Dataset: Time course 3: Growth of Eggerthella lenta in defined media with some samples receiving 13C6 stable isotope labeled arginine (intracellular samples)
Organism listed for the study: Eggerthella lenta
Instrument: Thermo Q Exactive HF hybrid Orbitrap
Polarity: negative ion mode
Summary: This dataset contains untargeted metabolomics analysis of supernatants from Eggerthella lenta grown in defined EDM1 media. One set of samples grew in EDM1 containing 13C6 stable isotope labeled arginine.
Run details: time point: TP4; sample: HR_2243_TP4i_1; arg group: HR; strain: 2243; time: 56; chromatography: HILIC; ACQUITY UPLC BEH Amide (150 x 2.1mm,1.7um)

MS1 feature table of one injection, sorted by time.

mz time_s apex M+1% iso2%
434.8648 573 6.8e4 - -
118.9269 573 3.3e4 - -
147.0493 573 2.9e4 - -
105.0194 573 2.7e4 - -
554.8237 573 1.9e4 - -
232.9026 573 1.6e4 - -
586.7611 573 1.3e4 - -
118.0510 574 1.8e5 - -
145.0983 574 1.3e5 - -
96.9877 574 1.2e5 - -
180.1086 574 8.7e4 - -
179.1053 574 7.7e4 - -
282.0299 574 7.5e4 - -
334.0014 574 7.2e4 - -
236.0248 574 6.8e4 - -
198.9179 574 6.6e4 - -
385.9731 574 4.2e4 - -
232.9445 574 4.0e4 - -
132.9463 574 4.0e4 - -
174.9470 574 3.5e4 - -
219.0220 574 3.3e4 - -
373.1312 574 2.5e4 - -
137.0357 574 2.1e4 - -
134.0371 574 2.0e4 - -
293.1763 574 2.0e4 - -
221.0771 574 1.9e4 - -
194.0824 574 1.6e4 - -
310.0648 574 1.4e4 - -
343.9952 574 1.3e4 - -
273.2063 575 1.7e5 - -
234.0764 575 1.1e5 - -
137.0965 575 5.0e4 - -
375.1316 575 4.1e4 - -
138.1037 575 3.6e4 - -
414.1345 575 3.3e4 - -
132.0860 575 3.1e4 - -
232.0874 575 3.0e4 - -
204.0870 575 1.6e4 - -
182.1050 575 1.3e4 - -
427.1032 576 3.2e4 - -
